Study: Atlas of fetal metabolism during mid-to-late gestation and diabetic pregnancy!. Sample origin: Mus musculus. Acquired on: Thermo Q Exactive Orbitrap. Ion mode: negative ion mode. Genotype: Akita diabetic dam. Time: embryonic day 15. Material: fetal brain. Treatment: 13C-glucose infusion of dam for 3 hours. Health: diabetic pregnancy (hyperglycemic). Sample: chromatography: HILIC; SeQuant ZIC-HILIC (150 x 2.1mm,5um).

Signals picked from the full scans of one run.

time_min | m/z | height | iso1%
14.58 | 132.9829 | 1.7e4 | -
14.76 | 209.8920 | 3.0e4 | -
14.76 | 198.9077 | 1.9e4 | -
14.76 | 181.9577 | 1.4e4 | -
14.82 | 398.8233 | 7.5e4 | -
14.88 | 123.9450 | 2.8e4 | -
14.94 | 183.0279 | 9.9e4 | -
14.94 | 172.9161 | 1.6e4 | -
15.00 | 182.9972 | 2.2e4 | -
15.00 | 184.9312 | 2.1e4 | -
15.05 | 176.9409 | 2.7e4 | -
15.12 | 182.9562 | 7.5e4 | -
15.17 | 407.9009 | 3.8e4 | -
15.17 | 184.8945 | 3.4e4 | -
15.23 | 182.9432 | 1.7e4 | -
15.35 | 388.8531 | 1.6e4 | -
15.35 | 372.9139 | 1.6e4 | -
15.35 | 172.9755 | 1.4e4 | -
15.41 | 140.9642 | 1.1e5 | -
15.41 | 182.9352 | 8.8e4 | -
15.41 | 408.8999 | 2.1e4 | -
15.41 | 388.8909 | 1.7e4 | -
15.41 | 354.9032 | 1.5e4 | -
15.46 | 406.9014 | 1.7e5 | -
15.46 | 182.9812 | 1.9e4 | -
15.52 | 250.0360 | 6.6e4 | -
15.52 | 79.9556 | 1.4e4 | -
15.59 | 184.9514 | 2.4e4 | -
15.70 | 184.9369 | 1.5e4 | -
15.76 | 182.8990 | 1.0e5 | -
15.76 | 95.0037 | 2.6e4 | -
15.81 | 206.0458 | 7.0e4 | -
15.81 | 182.9270 | 1.5e4 | -
15.87 | 235.9528 | 7.2e4 | -
15.87 | 313.9303 | 1.9e4 | -
15.93 | 182.9789 | 2.2e4 | -
15.99 | 268.0706 | 2.2e4 | -
16.05 | 182.9905 | 9.1e4 | -
16.05 | 184.9881 | 3.1e4 | -
16.10 | 148.9606 | 2.0e4 | -
16.10 | 234.9318 | 1.7e4 | -
16.16 | 314.8852 | 1.1e5 | -
16.16 | 252.9434 | 2.3e4 | -
16.22 | 250.9470 | 2.6e5 | -
16.22 | 214.9328 | 1.5e4 | -
16.28 | 183.0293 | 9.9e4 | -
16.28 | 185.0282 | 3.0e4 | -
16.39 | 328.9243 | 2.4e5 | 16
16.39 | 154.9584 | 5.6e4 | -
16.39 | 276.9257 | 1.7e4 | -
16.39 | 232.9362 | 1.5e4 | -
16.45 | 392.8625 | 5.3e4 | 21
16.45 | 414.8441 | 4.3e4 | -
16.45 | 372.8754 | 2.4e4 | -
16.45 | 315.8847 | 2.1e4 | -
16.51 | 184.9533 | 1.9e4 | -
16.51 | 142.9618 | 1.7e4 | -
16.57 | 172.9691 | 2.4e5 | -
16.63 | 292.9157 | 1.5e4 | -
16.63 | 141.9650 | 1.4e4 | -
16.74 | 251.9465 | 2.8e4 | -
16.74 | 212.9495 | 1.6e4 | -
16.80 | 332.8955 | 5.1e4 | 20
16.80 | 154.9709 | 2.8e4 | -
16.85 | 182.8963 | 1.0e5 | -
16.85 | 182.9375 | 6.9e4 | -
16.85 | 94.9699 | 1.4e4 | -
16.91 | 254.9185 | 1.6e5 | -
16.91 | 336.8673 | 3.6e4 | -
16.97 | 152.9823 | 1.6e4 | -
17.03 | 94.9690 | 2.1e4 | -
17.03 | 232.9488 | 1.8e4 | -
17.03 | 254.9304 | 1.6e4 | -
17.08 | 198.9485 | 1.5e4 | -
17.08 | 158.9075 | 1.4e4 | -
17.15 | 183.0277 | 1.1e5 | -
17.15 | 156.9070 | 4.5e4 | -
17.15 | 95.0037 | 2.5e4 | -
17.15 | 160.9086 | 1.6e4 | -
17.15 | 436.8255 | 1.5e4 | -
17.32 | 156.9418 | 1.3e5 | -
17.32 | 255.9180 | 1.9e4 | -
17.32 | 280.9044 | 1.8e4 | -
17.37 | 182.8985 | 8.2e4 | -
17.37 | 354.8778 | 7.5e4 | -
17.37 | 294.9109 | 4.7e4 | -
17.37 | 185.0282 | 2.7e4 | -
17.43 | 183.0298 | 8.0e4 | -
17.43 | 276.9007 | 2.6e4 | -
17.43 | 184.9893 | 2.3e4 | -
17.43 | 272.0182 | 2.1e4 | -
17.49 | 194.9513 | 1.1e5 | -
17.55 | 180.9570 | 9.7e4 | -
17.55 | 182.9354 | 8.9e4 | -
17.55 | 184.9333 | 2.8e4 | -
17.55 | 182.9820 | 2.0e4 | -
17.55 | 320.8903 | 1.6e4 | -
17.55 | 206.9365 | 1.6e4 | -
17.55 | 296.8817 | 1.4e4 | -
17.60 | 290.0287 | 3.4e4 | -
17.66 | 222.9142 | 9.5e4 | -
17.66 | 342.8721 | 2.3e4 | -
17.66 | 520.8081 | 1.9e4 | -
17.66 | 442.8307 | 1.6e4 | -
17.72 | 246.9292 | 8.9e4 | 14
17.72 | 182.9911 | 7.9e4 | -
17.72 | 376.8597 | 5.0e4 | -
17.72 | 234.9441 | 4.1e4 | -
17.72 | 316.8924 | 2.3e4 | -
17.72 | 300.9035 | 1.6e4 | -
17.78 | 262.9073 | 3.7e4 | -
17.78 | 460.8419 | 2.6e4 | -
17.78 | 288.8947 | 2.4e4 | -
17.78 | 382.8647 | 1.4e4 | -
17.84 | 328.8782 | 5.8e4 | -
17.84 | 312.9010 | 5.4e4 | -
17.84 | 312.0105 | 5.3e4 | -
17.84 | 224.9148 | 3.8e4 | -
17.84 | 306.8966 | 2.6e4 | -
17.84 | 323.8734 | 2.2e4 | -
17.84 | 260.9228 | 2.0e4 | -
17.84 | 146.9647 | 1.7e4 | -
17.84 | 343.8702 | 1.5e4 | -
17.84 | 176.9347 | 1.4e4 | -
17.84 | 286.9218 | 1.4e4 | -
17.89 | 300.9160 | 3.7e4 | -
17.89 | 377.9820 | 3.3e4 | -
17.89 | 448.8357 | 3.0e4 | -
17.89 | 288.8861 | 2.9e4 | -
17.89 | 352.8932 | 2.8e4 | -
17.89 | 264.9077 | 2.8e4 | -
17.89 | 426.8543 | 2.6e4 | -
17.89 | 482.8244 | 2.3e4 | -
17.89 | 429.8368 | 2.2e4 | -
17.89 | 239.9288 | 2.0e4 | -
17.89 | 330.8797 | 1.6e4 | -
17.89 | 396.8502 | 1.4e4 | -
17.96 | 394.8494 | 4.6e4 | -
17.96 | 421.8491 | 3.6e4 | -
17.96 | 370.8716 | 3.0e4 | -
17.96 | 418.8648 | 2.7e4 | -
17.96 | 434.8413 | 2.6e4 | -
17.96 | 378.8725 | 2.4e4 | -
17.96 | 335.8820 | 2.2e4 | -
17.96 | 417.9745 | 1.9e4 | -
18.01 | 266.9285 | 8.9e4 | -
18.01 | 372.8923 | 7.3e4 | -
18.01 | 344.8760 | 6.6e4 | -
18.01 | 336.8876 | 5.7e4 | -
18.01 | 332.9002 | 5.4e4 | -
18.01 | 291.8945 | 5.2e4 | -
18.01 | 311.8903 | 4.5e4 | -
18.01 | 250.9199 | 4.3e4 | -
18.01 | 306.9210 | 3.4e4 | -
18.01 | 371.8693 | 3.0e4 | -
18.01 | 388.8640 | 2.8e4 | -
18.01 | 474.8307 | 2.7e4 | -
18.01 | 320.9023 | 2.7e4 | -
18.01 | 283.9057 | 2.6e4 | -
18.01 | 432.8569 | 2.4e4 | -
18.01 | 258.9086 | 1.8e4 | -
18.07 | 303.9017 | 6.9e4 | -
18.07 | 438.8639 | 5.9e4 | -
18.07 | 373.8842 | 5.8e4 | -
18.07 | 356.8843 | 5.3e4 | -
18.07 | 366.8841 | 5.2e4 | -
18.07 | 364.8718 | 5.1e4 | -
18.07 | 495.8336 | 5.1e4 | -
18.07 | 397.8581 | 5.0e4 | -
18.07 | 450.8404 | 4.9e4 | -
18.07 | 409.8660 | 4.8e4 | -
18.07 | 462.8479 | 4.6e4 | -
18.07 | 333.8976 | 4.5e4 | -
18.07 | 417.8561 | 4.3e4 | -
18.07 | 389.8696 | 4.3e4 | -
18.07 | 384.8751 | 4.3e4 | -
18.07 | 503.8220 | 4.2e4 | -
18.07 | 576.8004 | 3.5e4 | -
18.07 | 523.8173 | 3.4e4 | -
18.07 | 478.8562 | 3.2e4 | -
18.07 | 416.8629 | 2.9e4 | -
18.07 | 406.8690 | 2.9e4 | -
18.07 | 556.8038 | 2.6e4 | -
18.07 | 374.8721 | 2.5e4 | -
18.07 | 555.8089 | 2.2e4 | -
18.07 | 513.8206 | 2.2e4 | -
18.07 | 331.8930 | 2.0e4 | -
18.07 | 540.8191 | 1.7e4 | -
18.12 | 120.9709 | 2.0e5 | -
18.12 | 452.8510 | 5.3e4 | -
18.12 | 505.8328 | 5.3e4 | -
18.12 | 515.8297 | 4.7e4 | -
18.12 | 558.8146 | 4.5e4 | -
18.12 | 386.8797 | 4.4e4 | -
18.12 | 548.8154 | 4.2e4 | -
18.12 | 399.8693 | 4.1e4 | -
18.12 | 419.8653 | 4.0e4 | -
18.12 | 485.8368 | 3.6e4 | -
18.12 | 101.9794 | 3.2e4 | -
18.12 | 568.8110 | 3.1e4 | -
